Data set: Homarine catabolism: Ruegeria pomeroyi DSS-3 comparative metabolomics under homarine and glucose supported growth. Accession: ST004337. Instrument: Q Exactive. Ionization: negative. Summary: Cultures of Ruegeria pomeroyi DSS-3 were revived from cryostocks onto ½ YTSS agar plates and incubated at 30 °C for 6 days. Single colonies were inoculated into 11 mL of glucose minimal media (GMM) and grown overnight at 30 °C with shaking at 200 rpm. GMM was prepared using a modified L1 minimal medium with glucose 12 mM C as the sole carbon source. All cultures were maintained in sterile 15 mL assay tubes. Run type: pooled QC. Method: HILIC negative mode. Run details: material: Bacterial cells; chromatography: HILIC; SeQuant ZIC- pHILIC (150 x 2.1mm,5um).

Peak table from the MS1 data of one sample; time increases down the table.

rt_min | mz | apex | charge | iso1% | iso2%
4.67 | 85.0282 | 1.1e5 | - | - | -
4.67 | 93.0333 | 6.6e4 | - | - | -
4.68 | 109.0395 | 3.6e5 | - | - | -
4.69 | 105.0445 | 1.2e5 | - | - | -
4.69 | 108.9950 | 6.1e4 | - | - | -
4.70 | 102.0548 | 8.1e4 | - | - | -
4.71 | 117.9274 | 3.2e5 | - | - | -
4.73 | 107.0431 | 1.4e5 | - | - | -
4.73 | 105.0445 | 1.1e5 | - | - | -
4.74 | 61.0165 | 1.0e5 | - | - | -
4.74 | 104.0421 | 6.1e4 | - | - | -
4.77 | 66.0085 | 9.1e4 | - | - | -
4.77 | 214.0799 | 8.8e4 | - | - | -
4.78 | 61.0167 | 1.7e5 | - | - | -
4.79 | 105.0446 | 9.7e4 | - | - | -
4.83 | 62.9841 | 7.3e4 | - | - | -
4.83 | 61.0163 | 1.3e5 | - | - | -
4.84 | 61.0170 | 2.1e5 | - | - | -
4.86 | 134.8935 | 8.4e4 | - | - | -
4.89 | 61.0171 | 1.7e5 | - | - | -
4.89 | 61.0165 | 1.3e5 | - | - | -
4.89 | 135.0494 | 5.8e4 | - | - | -
4.90 | 105.0445 | 8.8e4 | - | - | -
4.91 | 100.9448 | 1.5e5 | - | - | -
4.91 | 61.1154 | 6.0e4 | - | - | -
4.92 | 131.0352 | 9.1e4 | - | - | -
4.92 | 157.0509 | 6.9e4 | - | - | -
4.93 | 92.0241 | 2.4e5 | - | - | -
4.93 | 138.0662 | 8.5e4 | - | - | -
4.93 | 122.0348 | 8.5e4 | - | - | -
4.93 | 186.0776 | 8.3e4 | - | - | -
4.93 | 66.0085 | 7.5e4 | - | - | -
4.93 | 135.0664 | 6.1e4 | - | - | -
4.93 | 108.0191 | 5.6e4 | - | - | -
4.93 | 82.0398 | 3.1e5 | - | - | -
4.93 | 145.0509 | 1.5e5 | - | - | -
4.93 | 121.0507 | 1.4e5 | - | - | -
4.93 | 133.0508 | 1.2e5 | - | - | -
4.93 | 148.0506 | 1.2e5 | - | - | -
4.93 | 163.0615 | 8.9e4 | - | - | -
